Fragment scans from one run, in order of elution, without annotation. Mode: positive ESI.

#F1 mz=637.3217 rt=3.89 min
245.1296:8.5 257.1248:6.2 261.1220:5.4 286.1299:5.0 287.1392:88.2 288.1439:17.0
289.1471:4.7 303.1326:20.6 305.1486:100.0 306.1540:14.5 313.1149:5.8 315.1356:4.5
321.1443:4.5 333.0631:7.8 343.1647:34.7 344.1735:83.6 345.1777:14.8 469.2560:14.6
470.2579:5.3 512.2419:14.5 513.2376:5.2 637.3229:32.4

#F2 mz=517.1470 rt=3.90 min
107.0490:7.9 107.0875:5.9 123.0809:7.2 129.1015:6.0 131.0869:5.9 163.0396:9.6
166.0881:6.7 180.0962:6.0 185.0578:7.9 197.0790:6.1 209.0767:6.3 219.0653:5.9
237.1170:6.6 289.0923:7.1 303.1423:6.3 315.1370:7.1 333.0644:13.5 473.1490:12.8
474.1696:8.2 501.1126:7.2 515.2832:6.0 517.1483:100.0

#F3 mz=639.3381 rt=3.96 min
148.0754:14.4 245.1289:16.5 246.1304:11.7 287.1385:69.0 288.1420:75.8 289.1408:9.9
303.1320:16.5 304.1376:17.4 305.1490:79.1 306.1519:75.4 307.1544:8.9 327.1413:7.7
333.0610:27.1 344.1663:8.3 345.1827:74.6 346.1847:11.0 468.2184:8.4 470.2668:67.1
471.2693:24.6 514.2547:60.8 515.2559:9.3 639.3378:100.0

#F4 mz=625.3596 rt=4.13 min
301.1547:3.1 331.9544:1.5 343.1667:3.0 344.1732:8.5 345.1794:2.1 393.9703:2.7
413.9762:1.8 415.9739:1.7 455.9851:2.3 468.2485:19.6 469.2525:6.9 470.2578:1.6
475.9947:3.0 477.9901:4.7 540.0054:12.3 541.0094:2.4 558.0173:3.9 593.3349:15.3
594.3352:6.5 595.3363:1.5 622.0289:100.0 623.0322:23.6

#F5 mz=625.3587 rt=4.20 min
331.9548:1.3 351.9580:1.1 393.9703:3.8 413.9771:2.1 415.9693:1.9 455.9884:2.5
468.2480:2.8 475.9964:2.5 477.9894:4.8 540.0032:11.2 541.0083:2.4 558.0186:4.3
593.3314:2.7 622.0278:100.0 623.0310:23.6

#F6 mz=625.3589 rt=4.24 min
289.9460:1.5 301.1557:2.2 331.9562:2.3 343.1664:2.9 344.1728:6.4 345.1748:2.0
351.9604:1.2 393.9699:2.8 413.9763:2.2 415.9745:1.6 455.9868:2.2 468.2491:16.3
469.2516:6.7 475.9946:2.1 477.9896:4.8 540.0060:12.0 541.0107:2.7 558.0189:4.8
593.3337:14.0 594.3375:4.6 622.0285:100.0 623.0315:25.0

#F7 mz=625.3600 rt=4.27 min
289.9421:1.1 331.9558:2.3 344.1723:1.5 393.9720:2.9 413.9762:1.9 415.9734:1.8
455.9863:2.5 457.9839:1.0 468.2498:3.5 469.2575:1.0 475.9940:3.2 477.9914:5.0
540.0063:11.2 541.0086:2.2 558.0161:3.2 559.0214:1.0 593.3340:2.9 621.9298:1.3
622.0282:100.0 623.0322:21.8

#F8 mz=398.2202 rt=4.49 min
100.0749:2.3 107.0491:100.0 108.0524:7.4 112.1148:2.9 129.1370:6.0 147.0416:5.1
149.0603:2.8 165.0518:2.3 165.0879:2.7 173.1212:2.1 205.1321:4.5 206.1170:88.7
207.1191:12.2 208.1211:2.2 209.0820:2.3 220.1303:2.2 277.1910:24.3 278.1956:3.0
294.2405:4.5 312.2527:10.6 335.2498:2.3 336.2667:11.2

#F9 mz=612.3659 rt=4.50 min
107.0499:4.5 124.0714:5.0 137.0561:4.7 180.1012:13.5 275.0898:4.9 287.1729:5.5
301.1203:3.9 308.1859:4.9 309.1298:7.5 325.1140:4.7 357.1227:4.2 359.1934:7.5
484.2772:18.0 485.2810:4.1 487.2799:73.6 488.2844:38.4 576.4139:5.8 583.2626:5.6
609.3217:4.9 609.3612:13.0 610.3132:5.5 612.3630:100.0

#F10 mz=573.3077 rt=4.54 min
123.0414:4.4 148.0762:11.2 225.1376:6.2 227.1566:4.6 239.1555:11.2 241.1687:7.1
243.1859:21.1 254.1764:9.4 255.1853:100.0 256.1888:23.6 268.1556:8.7 287.1406:7.2
305.1467:4.1 313.1226:6.3 389.2442:7.8 494.3972:11.7 512.4091:10.2 513.4155:4.2
555.2974:31.7 556.2987:8.2 557.2936:4.4 573.3037:25.5

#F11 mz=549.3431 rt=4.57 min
227.1523:1.8 285.1594:1.5 299.1754:43.8 300.1314:3.2 300.1827:100.0 301.1863:17.5
302.1907:3.4 424.2609:9.7 425.2651:19.3 426.2685:6.4 427.2757:1.8 547.3301:1.4
547.3704:1.3 549.3422:32.8

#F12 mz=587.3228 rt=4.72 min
137.0552:9.4 179.1043:7.5 197.0764:16.5 239.1583:8.4 243.1863:24.8 255.1862:100.0
256.1898:9.7 261.1568:14.4 283.1415:9.9 285.1213:10.3 311.1406:8.3 327.0903:9.3
327.1385:21.9 328.1393:7.4 329.1520:13.5 387.2289:9.6 555.2966:47.2 556.2987:21.6
557.3003:10.3 568.2595:8.7 585.2787:13.9 585.3366:13.0

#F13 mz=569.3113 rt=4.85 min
123.0425:6.6 137.0607:6.2 139.0076:3.4 146.0590:4.6 209.0822:3.4 239.1252:3.2
243.1866:31.8 244.1888:5.6 255.1850:100.0 256.1894:26.0 287.1400:12.0 299.1356:5.3
305.1530:4.1 309.1284:3.6 327.1389:7.5 328.1308:3.4 394.2979:8.8 472.1445:3.3
552.4423:7.5 566.4008:5.1 567.4088:3.2 569.3117:47.8

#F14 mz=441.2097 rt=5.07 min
121.0657:4.1 122.0973:6.7 123.0390:6.8 124.1129:3.9 126.0910:4.7 147.1181:5.4
150.0907:100.0 151.0936:13.6 157.1010:4.2 161.0928:3.7 181.0817:3.9 193.0825:4.9
201.1311:3.9 207.1382:3.8 233.1639:5.0 237.1116:4.9 275.1767:17.6 283.1204:4.8
293.1899:4.3 295.1539:3.9 328.2464:5.3 439.2289:4.2

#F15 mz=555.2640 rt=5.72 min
181.0826:10.0 197.0797:5.8 243.1140:14.3 253.1052:6.1 285.1549:6.5 295.1523:9.8
321.1710:6.3 369.1548:6.0 388.2010:7.9 418.1725:8.3 437.1905:7.2 467.2103:7.8
468.1992:6.7 481.2223:7.5 483.2352:11.8 495.2360:10.0 509.2598:10.7 537.2473:37.8
538.2536:15.2 553.2476:6.1 553.3018:7.7 555.2589:100.0

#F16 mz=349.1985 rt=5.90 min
123.0803:4.7 159.1128:3.1 349.1981:100.0

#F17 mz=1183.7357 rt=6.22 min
129.1042:7.4 569.2738:6.3 932.5570:5.8 1183.7386:100.0

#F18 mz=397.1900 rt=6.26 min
105.0710:52.8 111.0422:42.5 123.0404:100.0 123.0791:51.8 163.0722:39.9 209.0789:53.4
237.1053:56.5 379.3208:55.4

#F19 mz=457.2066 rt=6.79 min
95.0847:37.5 121.0625:54.1 123.0404:100.0 137.0591:91.7 147.1151:64.3 159.1157:36.1
164.0802:40.3 181.0881:52.8 183.0620:35.2 193.0387:35.7 193.0869:56.9 197.0771:47.7
201.1627:43.0 209.0731:72.7 211.0926:35.2 237.1148:51.8 275.1608:36.1 404.2200:36.1
455.2286:42.1 455.3097:40.3

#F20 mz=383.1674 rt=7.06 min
107.0859:81.8 109.0999:45.3 121.0630:70.8 123.0402:100.0 123.1165:47.9 133.1009:78.8
135.1170:89.8 145.1013:52.5 149.1288:43.2 161.1318:70.4 163.1479:94.5 173.1347:48.7
179.0663:40.7 181.0837:60.2 195.1016:70.4 203.1799:49.6 215.1793:60.6 255.1193:79.6
289.2518:41.1 339.2288:43.2 373.2370:42.4 381.1910:44.5

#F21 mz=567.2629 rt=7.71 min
127.0746:5.5 177.0864:5.3 181.0820:9.1 193.0816:9.3 209.0782:8.9 223.0956:6.3
237.1087:7.1 293.1496:6.9 435.2654:6.6 494.2590:5.7 495.2747:9.5 510.1987:8.8
510.2335:9.6 511.2295:9.1 523.2370:6.7 523.2760:23.6 524.2405:35.5 525.2465:12.6
539.2704:23.6 540.2912:6.0 565.2829:30.4 567.2603:100.0

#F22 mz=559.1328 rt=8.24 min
123.0412:29.6 125.0980:5.4 179.0642:5.3 179.0987:7.5 181.0781:7.6 195.1008:5.5
197.0764:12.1 203.1078:7.8 209.0787:9.9 237.1092:9.5 239.1278:7.2 241.0541:5.3
269.1375:7.6 295.1504:8.9 313.1603:6.6 353.1946:6.5 385.1874:5.6 557.2903:6.4
559.1303:100.0

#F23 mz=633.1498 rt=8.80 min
121.0636:3.1 123.0404:5.6 138.0643:2.7 177.0915:2.3 191.0294:2.4 197.0753:5.1
209.0794:3.4 223.0932:5.0 225.0476:2.3 226.9503:2.4 249.1097:2.9 255.1215:2.8
265.1063:2.5 269.1337:4.0 271.1183:2.6 293.1370:3.5 311.1446:3.7 329.1569:5.2
357.0720:4.6 369.1918:2.6 371.1610:2.7 633.1491:100.0

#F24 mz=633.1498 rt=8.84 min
123.0407:10.8 137.0557:7.9 179.1032:5.2 181.0841:8.2 184.8887:4.4 195.0974:9.8
197.0791:10.3 209.0821:6.4 221.1245:4.6 237.1102:12.7 254.1487:4.4 256.1257:5.8
265.1363:4.5 281.1365:5.2 311.1445:5.9 329.1620:16.7 353.1601:4.8 357.0769:4.7
371.1661:4.1 385.1842:6.0 571.4242:6.3 633.1517:100.0

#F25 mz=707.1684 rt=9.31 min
123.0414:3.7 123.0807:3.2 193.0854:2.2 195.0968:2.5 197.0784:2.5 209.0756:2.7
223.0621:4.2 237.1095:9.5 251.1281:3.6 295.1501:6.1 325.1650:2.9 329.1603:4.7
349.1661:2.7 351.1788:4.0 357.0631:4.8 367.1670:2.9 377.1935:2.2 387.1998:2.8
399.1906:2.5 403.1908:2.6 405.2261:2.5 707.1675:100.0

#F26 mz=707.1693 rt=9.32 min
123.0400:5.1 179.0659:4.9 179.1039:3.0 197.0796:6.5 209.0804:3.6 211.0961:4.3
223.0946:2.8 237.1090:3.5 255.1215:5.9 267.1138:2.9 279.1170:2.8 329.1559:4.9
355.0707:3.1 356.0679:3.4 357.0679:2.7 369.1853:4.5 381.1874:2.8 385.1857:3.6
423.2375:2.7 705.3350:2.8 705.3881:4.4 707.1683:100.0

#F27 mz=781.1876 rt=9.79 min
123.0412:15.2 137.0550:13.1 179.0706:5.9 181.0811:12.8 195.0981:7.0 197.0748:5.2
209.0784:11.1 223.0933:9.0 235.1331:5.5 237.1100:14.7 251.1219:6.9 253.1073:5.6
267.1189:5.2 269.1336:5.1 356.0698:5.3 367.1790:6.2 369.1845:5.8 381.1874:7.0
409.2181:6.2 457.2481:5.6 483.2507:6.7 781.1852:100.0

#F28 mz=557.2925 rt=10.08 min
123.0419:100.0 137.0575:34.4 179.0688:22.4 181.0833:60.2 183.0620:18.9 193.0818:25.9
195.0983:43.3 197.0784:34.2 209.0772:25.9 211.0948:21.9 223.0930:29.8 235.1267:21.9
237.1094:75.5 251.1259:30.0 253.1449:21.5 255.1228:26.7 267.1222:24.5 277.1389:22.6
295.1500:54.0 311.1454:28.0 555.3068:24.1 557.2990:34.5

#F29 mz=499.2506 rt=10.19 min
123.0405:67.4 137.0585:33.9 158.9631:22.6 163.0735:23.7 179.0691:26.5 179.1036:33.2
181.0828:53.3 193.0815:24.6 195.0990:45.4 197.0773:42.8 209.0783:27.4 223.0951:26.0
235.1303:22.3 237.1095:100.0 251.1276:22.9 255.1204:29.2 267.1190:30.4 295.1514:49.5
309.1647:26.1 311.1453:24.3 497.2735:25.8 499.2550:26.9

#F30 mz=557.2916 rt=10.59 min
123.0415:100.0 137.0559:37.4 179.0667:28.2 181.0826:63.3 183.0623:22.6 193.0817:33.3
195.0984:43.2 197.0779:30.5 209.0773:35.9 223.0941:30.3 226.9503:40.9 235.1315:28.2
237.1103:70.0 251.1222:35.0 253.1035:21.9 255.1193:29.6 295.1495:54.4 311.1444:36.7
313.1589:20.6 555.2871:21.4 555.3152:30.8 557.2945:23.1

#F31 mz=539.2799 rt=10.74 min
123.0417:52.2 137.0564:29.7 177.0860:25.2 179.0663:30.1 181.0829:60.0 193.0810:22.3
195.0993:44.8 197.0767:32.8 209.0800:31.2 235.1292:27.3 237.1087:100.0 251.1239:29.0
265.1025:25.7 279.1192:24.9 282.2795:23.8 293.1370:23.0 295.1505:50.5 311.1453:23.4
335.1835:26.0 351.1768:24.4 353.1922:26.2 537.2657:34.2

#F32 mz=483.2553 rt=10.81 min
121.0629:24.4 123.0426:43.5 137.0568:23.7 163.0718:18.3 177.0888:23.9 179.0688:36.8
181.0837:52.1 193.0831:41.2 195.0990:37.0 209.0780:29.5 223.0934:31.2 235.1295:20.7
237.1092:100.0 238.1139:16.4 251.1252:43.2 253.1424:16.7 293.1376:23.1 295.1525:63.0
311.1414:19.0 353.1940:26.2 481.2447:23.0 483.2568:30.8

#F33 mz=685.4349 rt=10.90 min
123.0416:4.7 137.0573:2.9 158.9650:2.1 177.0875:1.5 181.0835:3.1 195.0997:3.3
197.0784:2.5 209.0769:1.9 216.9228:1.6 223.0932:2.1 237.1076:2.4 253.1043:2.0
253.1461:1.7 255.1195:2.9 267.1194:2.1 295.1508:2.3 325.1648:2.2 329.1592:3.0
369.1868:1.8 381.1851:3.3 383.2022:1.7 685.4348:100.0

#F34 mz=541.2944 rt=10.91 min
123.0415:72.9 137.0566:36.8 181.0840:70.0 183.0625:26.4 193.0831:46.5 195.0986:60.9
200.9533:25.8 209.0781:41.4 221.1150:23.3 223.0937:38.5 235.1323:26.8 237.1092:100.0
239.1232:29.9 251.1255:28.3 267.1196:31.0 293.1725:25.4 295.1532:61.0 311.1462:28.1
353.1914:32.7 539.2781:39.7 539.3152:26.4 541.2984:46.1

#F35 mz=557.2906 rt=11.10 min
123.0418:98.6 137.0565:31.1 158.9645:33.2 179.0692:43.1 179.1044:37.0 181.0827:81.8
193.0851:31.8 195.0977:66.7 196.1026:30.0 197.0772:55.2 209.0782:41.7 216.9211:30.3
226.9497:57.5 237.1101:100.0 251.1273:53.8 253.1379:31.3 255.1190:38.4 295.1521:73.5
311.1473:43.5 555.2808:34.5 555.3074:45.8 557.2924:46.6

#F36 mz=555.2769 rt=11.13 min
90.9754:22.1 123.0412:100.0 137.0572:29.6 158.9622:27.8 179.0664:45.3 181.0831:81.7
195.0985:33.3 197.0775:36.9 209.0770:29.4 211.0942:25.0 223.0944:24.6 226.9501:31.2
235.1292:21.7 237.1079:85.2 251.1245:34.3 253.1391:25.1 267.1213:34.5 281.1347:21.3
295.1531:53.9 311.1470:36.4 553.2954:27.8 555.2841:22.8

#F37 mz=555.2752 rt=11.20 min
123.0409:96.5 137.0566:61.1 177.0878:24.0 179.0672:26.0 181.0837:63.3 193.0810:24.5
195.0978:38.8 197.0782:51.9 209.0764:56.5 226.9498:36.6 235.1304:45.3 237.1099:100.0
251.1265:44.2 253.1418:24.4 255.1200:23.8 267.1183:28.4 295.1521:50.7 311.1469:32.4
351.1775:23.6 367.2076:23.6 553.2907:33.8 555.2789:29.1

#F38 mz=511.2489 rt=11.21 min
121.0620:22.8 123.0406:100.0 137.0564:21.0 164.0792:23.0 165.0526:17.7 181.0826:60.6
193.0819:31.1 195.0992:44.0 197.0793:19.1 209.0785:47.7 223.0927:34.1 237.1087:49.1
249.1093:19.6 251.0870:18.4 251.1229:38.0 255.1205:18.7 267.1176:39.1 277.1418:20.1
295.1486:26.8 325.1567:18.9 509.2722:25.3 511.2518:20.0

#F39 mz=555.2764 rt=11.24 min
123.0406:100.0 137.0558:36.7 158.9626:28.5 179.0655:31.5 179.1044:26.3 181.0815:60.3
193.0812:32.2 195.0997:53.3 197.0752:30.9 209.0782:39.8 223.0937:42.3 226.9510:25.0
235.1289:29.8 237.1085:82.1 251.1254:47.4 255.1197:34.2 293.1357:26.0 295.1497:60.0
309.1669:30.2 311.1489:28.1 553.2911:24.6 555.2798:33.0

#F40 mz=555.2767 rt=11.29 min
123.0401:100.0 137.0564:50.2 158.9626:33.9 177.0883:45.2 179.0656:38.5 181.0829:72.4
195.0983:44.4 197.0777:36.1 223.0948:30.4 226.9502:28.3 235.1291:29.7 237.1106:81.6
251.1257:30.1 255.1186:34.1 267.1194:35.6 293.1370:29.6 295.1496:85.4 309.1683:35.4
311.1452:53.8 353.1946:33.2 553.2653:33.9 553.2952:30.8

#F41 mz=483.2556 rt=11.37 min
123.0409:68.3 137.0571:26.7 163.0738:21.4 177.0905:20.6 179.0684:30.5 181.0836:59.1
193.0837:25.5 195.0995:47.5 197.0784:27.3 209.0793:36.0 223.0930:32.6 235.1297:26.7
237.1096:100.0 251.1252:32.6 255.1181:21.0 279.1579:21.5 293.1365:29.8 295.1513:52.6
311.1430:20.5 353.1927:24.9 481.2544:25.1 483.2580:35.5

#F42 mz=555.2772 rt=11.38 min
123.0411:100.0 137.0555:38.5 179.0679:25.8 179.1028:21.0 181.0823:64.6 193.0833:29.5
195.0992:69.6 197.0780:23.5 223.0923:38.0 226.9501:35.5 235.1311:43.9 237.1086:73.3
251.1242:52.6 253.1028:24.4 255.1206:30.2 267.1211:22.6 293.1321:21.0 295.1498:68.4
309.1703:31.0 351.1744:27.5 553.2979:21.9 555.2784:34.4

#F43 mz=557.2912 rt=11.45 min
123.0413:100.0 137.0565:35.3 158.9633:32.6 179.0692:31.4 181.0816:73.1 193.0841:42.1
195.0977:77.2 197.0789:45.1 209.0772:37.6 211.0925:34.7 226.9514:34.5 235.1297:39.1
237.1097:77.2 251.1264:48.0 255.1211:33.3 295.1506:70.0 311.1458:33.8 313.1603:27.0
325.1621:25.4 555.2841:30.0 555.3006:34.7 557.2934:50.4

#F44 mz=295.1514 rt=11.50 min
90.9767:31.3 123.0403:22.9 137.0955:3.9 153.0526:3.0 158.9642:8.3 161.0174:3.6
179.0681:100.0 179.1029:3.1 180.0709:8.9 181.0846:11.2 183.0621:5.2 195.0983:19.6
205.0830:4.0 221.1119:5.7 223.0964:5.0 235.0925:17.8 235.1286:10.7 237.1095:89.1
238.1099:7.6 293.1364:8.2 293.1751:5.9 295.1495:23.7

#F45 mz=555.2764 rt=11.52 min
123.0415:100.0 137.0579:35.5 163.0744:21.2 179.0674:27.7 181.0826:47.7 183.0620:20.7
193.0846:30.4 195.0979:34.7 197.0784:29.4 209.0759:24.0 211.0927:27.3 221.1123:31.2
223.0953:38.1 235.1305:23.1 237.1095:66.6 239.0874:33.2 251.1246:26.5 267.1195:26.4
295.1518:39.6 307.1520:25.6 351.1805:20.6 553.2920:28.6

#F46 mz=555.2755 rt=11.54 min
123.0410:87.9 137.0570:32.7 163.0740:28.0 179.0682:24.7 181.0833:47.9 193.0820:28.3
195.0993:73.3 197.0783:35.7 209.0778:30.1 223.0939:28.5 226.9510:25.9 235.1314:27.5
237.1095:100.0 251.1239:47.3 253.1394:24.4 255.1199:35.0 267.1194:22.9 295.1510:55.2
307.1522:22.3 311.1447:29.0 323.1479:27.7 553.2965:32.7

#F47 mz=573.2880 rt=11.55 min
123.0420:75.9 137.0571:44.2 179.0658:24.0 181.0828:76.0 193.0820:32.1 195.0985:55.9
197.0783:55.8 209.0768:26.6 223.0914:28.3 237.1079:100.0 239.1252:25.9 253.1022:19.5
253.1472:24.3 255.1201:68.3 267.1206:33.5 269.1382:26.3 295.1509:38.6 311.1462:38.5
325.1597:19.5 329.1572:30.9 383.2027:22.2 573.2954:26.6

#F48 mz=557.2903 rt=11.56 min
121.0609:34.6 123.0412:100.0 137.0567:50.5 158.9644:31.3 179.0677:52.2 181.0827:97.0
195.0983:61.5 197.0781:55.1 209.0781:31.5 223.0933:35.5 235.1307:44.4 237.1082:80.6
251.1245:32.3 253.1039:31.7 255.1192:64.3 295.1515:60.3 309.1674:34.3 311.1454:38.0
353.1944:32.5 369.1893:29.9 555.2767:29.4 557.2863:45.0

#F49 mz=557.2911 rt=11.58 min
123.0421:100.0 137.0562:55.6 177.0863:28.6 179.0687:29.8 179.1059:24.7 181.0827:74.1
193.0822:31.0 195.0979:60.4 197.0775:25.0 209.0784:31.2 211.0939:25.6 235.1310:35.7
237.1091:86.1 251.1225:33.9 253.1365:28.0 255.1220:32.9 267.1231:29.4 269.1354:22.7
295.1153:23.6 295.1517:64.1 311.1481:48.1 557.2933:35.9

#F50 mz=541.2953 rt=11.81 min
123.0412:86.9 137.0571:24.8 177.0880:23.6 179.0654:29.7 181.0834:64.3 193.0838:31.2
195.0998:54.5 197.0790:39.1 209.0804:43.9 221.1155:28.6 223.0938:34.2 235.1287:42.9
237.1105:100.0 251.1257:43.7 255.1194:24.0 267.1231:41.3 279.1197:24.2 295.1505:74.0
353.1947:27.1 409.2198:28.5 539.2830:40.6 541.2950:45.1

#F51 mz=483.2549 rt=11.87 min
123.0415:74.0 137.0564:37.1 177.0876:24.5 179.0676:26.7 181.0834:53.1 193.0830:29.1
195.0993:41.4 197.0773:29.8 209.0763:33.2 221.1133:20.9 223.0928:34.2 235.1277:29.8
237.1088:100.0 251.1248:27.1 253.1393:20.4 267.1191:19.3 293.1354:25.2 295.1532:53.2
353.1915:29.1 481.2405:26.7 481.2733:20.4 483.2576:25.8

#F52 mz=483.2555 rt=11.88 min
121.0615:26.4 123.0411:86.9 137.0582:23.2 163.0726:19.4 179.0665:35.7 179.1035:24.1
181.0840:55.2 193.0828:36.5 195.0984:55.4 197.0787:21.3 209.0781:35.9 221.1148:23.7
223.0937:41.2 235.1286:30.9 237.1082:100.0 251.1261:23.1 255.1202:26.4 293.1376:25.1
295.1524:71.8 353.1913:20.9 481.2400:24.5 483.2536:37.0

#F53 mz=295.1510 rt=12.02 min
90.9764:33.4 123.0405:6.9 158.9638:6.4 165.0524:3.9 165.0895:4.0 179.0674:79.4
179.1024:4.2 180.0705:6.4 181.0837:7.9 183.0620:5.2 195.0986:16.8 205.0846:5.4
207.0997:4.4 221.1115:4.7 223.0920:4.2 235.0945:18.7 235.1284:8.3 236.1344:5.4
237.1100:100.0 238.1137:12.0 293.1377:8.6 295.1507:25.7

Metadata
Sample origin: Ceratotherium simum simum
Mass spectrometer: maXis
Study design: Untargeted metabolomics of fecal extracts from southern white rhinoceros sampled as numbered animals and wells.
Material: feces
Method: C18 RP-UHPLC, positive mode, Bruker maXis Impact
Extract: methanol
Study: SD Zoo - TheWilds - Maxis
Tags: Rhino, fecal
MassIVE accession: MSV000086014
